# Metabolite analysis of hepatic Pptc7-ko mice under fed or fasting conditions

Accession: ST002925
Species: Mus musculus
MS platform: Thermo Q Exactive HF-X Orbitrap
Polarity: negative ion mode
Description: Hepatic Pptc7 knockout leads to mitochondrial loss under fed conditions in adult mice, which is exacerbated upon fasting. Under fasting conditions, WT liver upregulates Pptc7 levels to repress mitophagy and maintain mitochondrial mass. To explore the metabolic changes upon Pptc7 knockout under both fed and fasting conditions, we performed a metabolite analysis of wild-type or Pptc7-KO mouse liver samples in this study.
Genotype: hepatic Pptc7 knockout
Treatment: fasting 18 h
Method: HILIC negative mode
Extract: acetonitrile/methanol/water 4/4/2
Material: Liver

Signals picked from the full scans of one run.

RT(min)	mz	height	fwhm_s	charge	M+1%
11.49	96.975	1.1e6	16	-	-
11.49	474.842	9.4e5	7	1	37
11.49	448.846	9.4e5	5	-	-
11.49	336.999	9.1e5	4	-	-
11.49	295.920	7.7e5	11	-	-
11.49	274.880	7.7e5	18	-	-
11.50	292.946	5.5e6	16	-	-
11.50	391.908	5.5e6	10	1	20
11.50	174.954	5.2e6	16	-	-
11.50	286.912	3.9e6	12	-	-
11.50	430.835	3.8e6	6	1	29
11.50	311.901	3.3e6	13	-	-
11.50	293.891	3.0e6	13	-	-
11.50	312.898	2.2e6	12	-	-
11.50	508.812	2.2e6	6	1	34
11.50	294.888	1.8e6	12	-	-
11.50	288.909	1.6e6	12	-	-
11.50	155.946	1.3e6	16	-	-
11.50	469.885	1.3e6	5	1	23
11.50	550.769	1.0e6	5	1	42
11.50	254.961	1.0e6	13	-	-
11.50	209.934	1.0e6	15	-	-
11.50	263.476	9.6e5	4	-	-
11.50	252.987	9.3e5	4	-	-
11.50	335.902	9.1e5	18	-	-
11.50	293.945	8.6e5	15	-	-
11.50	364.889	8.3e5	5	1	28
11.50	373.897	6.7e5	6	-	-
11.51	146.965	5.0e6	10	-	-
11.51	352.857	9.0e5	12	1	25
11.51	76.969	8.5e5	14	-	-
11.52	143.990	6.5e5	15	-	-
11.53	115.003	3.3e6	3	-	-
11.53	136.990	1.6e6	14	-	-
11.53	307.114	1.1e6	5	-	-
11.53	156.943	9.0e5	19	-	-
11.54	275.088	1.6e6	4	-	-
11.54	124.001	5.9e5	30	-	-
11.55	367.010	5.0e6	2	-	-
11.55	518.005	4.9e6	4	1	20
11.55	546.075	4.1e6	3	2	48
11.55	195.050	3.7e6	4	1	6
11.55	261.073	3.6e6	2	-	-
11.55	195.905	3.4e6	3	1	7
11.55	411.128	2.9e6	3	2	47
11.55	111.008	2.6e6	2	-	-
11.55	442.059	1.9e6	2	-	-
11.55	477.999	1.8e6	2	-	-
11.55	326.961	1.8e6	2	-	-
11.55	318.511	1.7e6	3	2	20
11.55	205.035	1.5e6	5	-	-
11.55	444.987	1.4e6	2	-	-
11.55	132.029	1.4e6	3	-	-
11.55	192.911	1.3e6	3	-	-
11.55	585.064	1.0e6	3	-	-
11.55	365.983	1.0e6	3	-	-
11.55	232.010	9.8e5	4	-	-
11.55	652.211	9.6e5	5	-	-
11.55	401.006	8.6e5	3	-	-
11.55	595.982	8.4e5	2	-	-
11.55	290.968	7.0e5	3	-	-
11.56	88.987	5.0e6	2	-	-
11.56	288.006	3.8e6	3	-	-
11.56	232.952	3.2e6	2	-	-
11.56	248.983	2.9e6	3	-	-
11.56	422.017	2.4e6	3	-	-
11.56	226.941	2.2e6	2	-	-
11.56	147.029	1.5e6	4	-	-
11.56	198.957	1.3e6	3	-	-
11.56	378.026	1.2e6	2	-	-
11.56	565.068	1.1e6	3	1	33
11.56	461.975	1.0e6	4	-	-
11.56	212.962	8.1e5	3	-	-
11.56	236.987	7.1e5	2	-	-
11.57	154.974	5.2e6	3	-	-
11.57	547.057	2.0e6	3	2	37
11.57	298.033	2.0e6	3	-	-
11.57	184.985	1.6e6	11	-	-
11.57	322.929	1.5e6	3	-	-
11.57	209.030	1.1e6	12	-	-
11.57	148.964	7.6e5	3	-	-
11.58	422.087	5.4e6	4	1	12
11.58	384.032	4.1e6	4	1	10
11.58	519.994	3.5e6	3	1	16
11.58	579.961	2.9e6	3	1	22
11.58	98.973	2.8e6	2	-	-
11.58	420.021	2.3e6	3	-	-
11.58	482.009	2.2e6	3	1	11
11.58	725.109	1.3e6	3	-	-
11.58	361.605	1.1e6	3	-	-
11.58	539.954	9.5e5	3	-	-
11.58	274.129	9.1e5	5	-	-
11.58	367.971	8.7e5	3	-	-
11.58	573.086	8.7e5	2	-	-
11.58	479.988	8.6e5	3	-	-
11.58	685.102	8.3e5	2	-	-
11.58	192.017	7.7e5	4	-	-
11.58	205.071	6.4e5	4	-	-
11.58	384.886	6.0e5	3	-	-
11.59	460.028	5.0e6	3	1	10
11.59	308.005	1.2e6	3	-	-
11.59	428.131	9.6e5	3	2	36
11.60	256.910	8.9e5	8	-	-
11.61	292.923	2.7e6	4	-	-
11.61	334.880	2.4e6	4	-	-
11.61	273.002	2.4e6	4	-	-
11.61	394.845	2.0e6	6	1	11
11.61	198.917	1.3e6	6	-	-
11.61	158.924	1.2e6	4	-	-
11.61	373.101	8.3e5	4	-	-
11.62	257.114	1.8e6	4	1	10
11.62	314.904	1.6e6	4	-	-
11.62	336.016	1.0e6	4	-	-
11.62	80.962	8.7e5	6	-	-
11.62	197.894	8.2e5	10	-	-
11.62	336.887	6.5e5	6	-	-
11.63	332.889	1.7e6	8	-	-
11.63	78.913	1.2e6	10	-	-
11.63	174.987	1.0e6	8	-	-
11.63	530.801	7.4e5	8	-	-
11.63	78.971	6.9e5	7	-	-
11.64	236.902	5.7e6	9	-	-
11.64	392.856	5.2e6	9	1	16
11.64	296.869	4.6e6	9	-	-
11.64	512.790	2.8e6	7	1	25
11.64	315.879	2.7e6	9	1	16
11.64	176.950	2.6e6	11	-	-
11.64	452.823	2.2e6	8	-	-
11.64	316.876	1.7e6	9	-	-
11.64	410.866	1.4e6	6	-	-
11.64	470.834	1.4e6	8	-	-
11.64	255.912	1.3e6	8	-	-
11.64	514.778	1.2e6	6	-	-
11.64	494.780	1.1e6	7	-	-
11.64	454.812	1.0e6	6	-	-
11.64	276.895	1.0e6	9	-	-
11.64	679.193	8.7e5	4	1	31
11.64	579.027	7.3e5	9	-	-
11.64	572.757	7.1e5	7	-	-
11.64	361.757	7.0e5	7	-	-
11.64	452.049	6.8e5	5	-	-
11.64	590.768	6.3e5	8	-	-
11.64	356.835	5.9e5	7	-	-
11.65	352.849	1.8e6	8	-	-
11.65	303.131	7.7e5	5	-	-
11.65	402.010	6.8e5	6	-	-
11.66	272.924	1.2e6	9	-	-
11.66	114.935	8.1e5	3	-	-
11.67	166.017	2.8e6	10	-	-
11.67	156.935	2.6e6	12	-	-
11.67	152.001	1.7e6	10	-	-
11.67	319.091	1.4e6	5	-	-
11.67	275.872	8.2e5	10	-	-
11.67	398.119	7.7e5	4	-	-
11.67	152.995	6.7e5	5	-	-
11.67	299.101	6.5e5	5	-	-
11.68	274.872	4.7e6	10	-	-
11.68	432.049	4.6e6	5	1	14
11.68	91.029	1.2e6	4	-	-
11.69	84.950	5.1e6	8	-	-
11.69	390.123	2.8e6	3	2	27
11.69	781.253	2.6e6	3	1	32
11.69	117.018	2.1e6	21	-	-
11.69	510.027	1.6e6	5	1	19
11.69	165.040	1.6e6	12	-	-
11.69	248.983	1.4e6	6	-	-
11.69	652.103	1.0e6	4	-	-
11.69	338.887	9.4e5	6	-	-
11.69	261.109	8.5e5	5	-	-
11.69	372.013	8.3e5	4	-	-
11.69	416.864	6.5e5	5	-	-
11.69	296.877	6.4e5	8	-	-
11.70	313.890	5.6e6	7	-	-
11.70	426.889	5.5e6	5	1	25
11.70	236.910	4.7e6	7	-	-
11.70	135.029	1.7e6	12	-	-
11.70	174.796	1.7e6	8	-	-
11.70	295.880	1.2e6	7	-	-
11.70	175.094	8.4e5	8	-	-
11.70	252.664	7.9e5	6	3	46
11.70	326.961	7.6e5	5	-	-
11.70	356.898	7.1e5	5	-	-
11.70	256.918	6.6e5	27	-	-
11.70	354.872	6.5e5	7	-	-
11.70	175.099	6.3e5	10	-	-
11.71	88.987	3.8e6	6	-	-
11.71	270.935	3.3e6	6	-	-
11.71	486.856	3.1e6	4	1	30
11.71	314.888	3.0e6	4	-	-
11.71	195.905	2.8e6	6	1	9
11.71	504.867	2.4e6	4	1	23
11.71	468.845	2.2e6	4	1	30
11.71	336.898	2.1e6	5	1	19
11.71	432.823	1.6e6	5	1	28
11.71	337.000	1.5e6	4	-	-
11.71	450.835	1.3e6	8	1	24
11.71	486.671	1.2e6	3	2	58
11.71	192.911	1.1e6	5	-	-
11.71	129.018	1.0e6	13	-	-
11.71	564.833	9.0e5	4	1	35
11.71	582.844	8.5e5	4	1	30
11.71	485.989	7.2e5	3	-	-
11.72	272.883	3.2e6	6	-	-
11.72	203.067	1.8e6	4	-	-
11.72	240.515	1.2e6	2	-	-
11.72	196.903	1.1e6	5	-	-
11.72	522.033	8.2e5	2	-	-
11.72	273.883	7.0e5	7	-	-
11.72	414.976	6.4e5	4	-	-
11.72	396.865	6.4e5	3	-	-
11.72	334.872	6.3e5	5	-	-
11.72	829.276	6.0e5	2	-	-
11.73	370.868	5.6e6	7	1	24
11.73	308.507	5.4e6	2	2	24
11.73	462.066	5.1e6	4	1	15
11.73	260.513	2.3e6	2	-	-
11.73	116.928	2.3e6	7	-	-
11.73	311.901	1.7e6	8	-	-
11.73	293.891	1.6e6	8	-	-
11.73	430.835	1.4e6	6	1	30
11.73	442.017	1.3e6	5	-	-
11.73	347.495	8.8e5	2	-	-
11.73	114.935	7.8e5	10	-	-
11.73	229.083	6.9e5	4	-	-
11.74	208.934	4.3e6	5	-	-
11.74	210.931	1.9e6	5	-	-
11.74	98.973	7.4e5	5	-	-
11.74	130.956	6.3e5	8	-	-
11.75	286.912	1.0e6	5	-	-
11.75	236.953	1.0e6	4	1	27
11.75	237.950	7.3e5	4	-	-
11.76	391.908	2.2e6	4	1	23
11.76	314.930	1.2e6	4	-	-
11.76	96.975	9.7e5	5	-	-
11.76	315.927	8.2e5	4	-	-
11.76	484.048	7.6e5	4	-	-
11.77	233.924	4.9e6	9	-	-
11.77	234.921	3.1e6	7	-	-
11.77	500.022	1.3e6	3	1	24
11.77	200.056	1.0e6	4	-	-
11.77	294.888	9.0e5	7	-	-
11.77	372.867	8.5e5	4	-	-
11.77	312.899	8.0e5	4	-	-
11.77	554.123	7.1e5	5	1	17
11.77	508.812	6.8e5	5	-	-
11.78	292.946	4.5e6	9	-	-
11.78	174.961	9.5e5	6	-	-
11.78	234.975	8.8e5	11	-	-
11.79	174.953	5.1e6	7	-	-
11.79	487.100	2.4e6	4	1	18
11.79	547.121	1.7e6	4	1	19
11.79	310.956	6.3e5	10	-	-
11.80	428.026	3.8e6	4	1	12
11.81	585.077	1.4e6	4	1	22
11.82	333.028	4.5e6	4	2	30
11.82	742.068	2.4e6	4	1	26
11.82	667.064	2.3e6	5	1	28
11.82	334.026	2.2e6	4	2	23
11.82	633.126	1.4e6	4	1	27
11.82	620.020	1.3e6	4	1	19
11.82	705.020	1.3e6	4	1	31
11.82	272.089	9.4e5	4	-	-
11.82	780.024	8.7e5	4	1	38
11.82	677.060	6.1e5	3	-	-
11.83	306.066	4.0e6	4	2	31
11.83	157.027	1.0e6	3	-	-
11.83	304.061	6.2e5	4	-	-
11.84	687.056	4.8e6	3	1	22
11.84	316.059	3.4e6	3	2	27
11.84	325.044	3.4e6	3	2	28
11.84	671.084	8.8e5	3	1	21
11.84	430.007	8.5e5	2	-	-
11.84	411.029	6.7e5	2	-	-
11.84	162.939	4.2e6	7	-	-
11.84	335.037	4.2e6	3	2	20
11.84	344.022	3.2e6	3	2	25
11.84	725.012	2.6e6	4	1	25
11.84	342.016	8.5e5	3	-	-
11.84	709.039	7.4e5	3	1	21
11.87	156.952	1.5e6	3	-	-
11.88	134.046	2.1e6	23	-	-
11.88	292.924	1.3e6	13	-	-
11.88	390.901	1.0e6	9	-	-
11.88	85.003	7.5e5	48	-	-
11.89	368.911	1.7e6	14	-	-
11.90	347.043	4.4e6	4	1	12
11.90	330.879	2.4e6	11	-	-
11.90	384.999	2.3e6	4	1	11
11.90	428.856	2.0e6	9	-	-
11.90	112.051	2.0e6	23	-	-
11.90	330.956	9.3e5	17	-	-
11.90	466.834	6.0e5	11	-	-
11.91	482.976	1.7e6	4	1	12
11.91	580.953	6.7e5	4	-	-
11.92	289.115	3.4e6	4	1	11
11.92	139.975	2.7e6	11	-	-
11.92	327.071	2.4e6	4	1	9
11.92	365.027	1.5e6	4	-	-
11.92	463.004	1.0e6	4	-	-
11.92	526.833	9.6e5	9	-	-
11.95	646.876	3.8e6	6	1	18
11.95	406.868	1.5e6	11	-	-
11.95	310.934	1.2e6	10	-	-
11.95	744.853	1.1e6	6	1	25
11.95	686.811	9.4e5	6	-	-
11.95	506.888	9.2e5	8	-	-
11.95	356.940	9.0e5	7	-	-
11.95	132.945	8.7e5	14	-	-
11.95	454.918	8.6e5	7	-	-
11.95	355.919	8.5e5	7	-	-
11.95	338.929	8.4e5	7	-	-
11.95	504.845	8.4e5	11	-	-
11.95	602.821	8.3e5	10	-	-
11.95	588.834	7.8e5	7	-	-
11.95	552.896	7.0e5	5	-	-
11.95	453.896	6.4e5	7	1	33
11.95	436.906	6.1e5	6	-	-
11.95	388.911	6.0e5	10	-	-
11.96	630.902	1.1e6	8	-	-
11.97	157.474	1.0e6	6	-	-
11.97	156.508	1.0e6	6	-	-
11.98	532.925	2.8e6	8	1	16
11.98	466.888	1.6e6	12	-	-
11.98	408.911	1.5e6	10	-	-
11.98	308.891	8.5e5	11	-	-
11.98	187.001	7.7e5	8	-	-
11.98	159.964	5.9e6	9	1	4
11.98	78.958	4.3e6	10	-	-
11.98	156.952	2.5e6	4	-	-
11.98	564.866	9.6e5	11	-	-
11.98	428.877	7.1e5	16	1	20
11.98	157.576	5.9e5	7	-	-
12.02	91.029	9.2e5	6	-	-
12.02	365.052	6.0e5	5	-	-
12.03	156.887	8.0e5	7	-	-
12.03	157.094	7.9e5	4	-	-
12.04	162.939	3.0e6	7	-	-
12.04	327.096	1.4e6	4	1	12
12.05	289.140	3.3e6	5	1	15
12.05	141.104	6.3e5	5	-	-
12.06	140.985	2.3e6	5	-	-
12.06	311.122	6.1e5	3	-	-
12.07	516.950	2.0e6	5	1	8
12.07	598.953	7.6e5	6	-	-
12.07	314.905	7.4e5	7	-	-
12.07	390.893	7.1e5	6	-	-
12.07	376.963	6.5e5	6	-	-
12.08	418.974	5.4e6	7	1	10
12.08	141.123	4.5e6	11	-	-
12.08	141.427	7.2e5	5	-	-
12.08	276.950	6.1e5	7	-	-
12.10	141.048	3.0e6	8	-	-
12.10	74.024	1.6e6	16	-	-
12.11	140.605	8.6e5	11	-	-
12.12	99.005	1.7e6	15	-	-
12.13	178.972	4.4e6	13	-	-
12.13	500.977	1.9e6	8	1	16
12.13	380.934	8.2e5	8	-	-
12.13	456.922	7.7e5	8	-	-
12.13	225.994	7.3e5	7	-	-
12.14	485.003	4.8e6	6	1	16
12.14	254.961	4.3e6	552	-	-
12.14	551.032	2.2e6	5	1	17
12.14	567.006	2.1e6	6	1	17
12.14	181.009	1.8e6	9	-	-
12.14	282.957	1.5e6	7	-	-
12.14	345.015	1.5e6	6	1	12
12.14	358.945	1.3e6	7	-	-
12.14	263.012	1.2e6	7	-	-
12.14	582.980	1.2e6	5	-	-
12.14	298.931	1.0e6	9	-	-
12.14	141.515	8.0e5	4	-	-
12.14	194.939	7.6e5	12	-	-
12.14	442.992	7.0e5	6	-	-
12.14	427.018	6.7e5	5	-	-
12.14	291.007	6.0e5	5	-	-
12.15	260.975	1.3e6	8	-	-
12.15	276.942	1.2e6	9	-	-
12.15	360.989	1.1e6	8	-	-
12.15	374.919	1.0e6	11	-	-
12.15	649.009	8.4e5	6	-	-
12.15	633.035	8.3e5	4	-	-
12.15	440.949	8.1e5	6	-	-
12.15	278.986	7.7e5	9	-	-
12.15	209.004	7.1e5	7	-	-
12.15	127.996	6.9e5	8	-	-
12.15	116.971	1.1e6	12	-	-
12.16	140.986	4.3e6	11	1	5
12.16	122.021	9.5e5	12	-	-
12.17	140.984	3.4e6	6	-	-
12.17	364.960	9.6e5	6	-	-
12.17	222.804	7.1e5	7	-	-
12.17	299.006	6.1e5	13	-	-
12.19	336.909	6.2e5	11	-	-
12.22	140.928	7.1e5	7	-	-
12.23	114.935	7.2e5	16	-	-
12.25	141.123	1.3e6	8	-	-
12.25	141.127	1.3e6	10	-	-
12.26	82.953	2.0e6	5	-	-
12.26	148.969	7.9e5	47	-	-
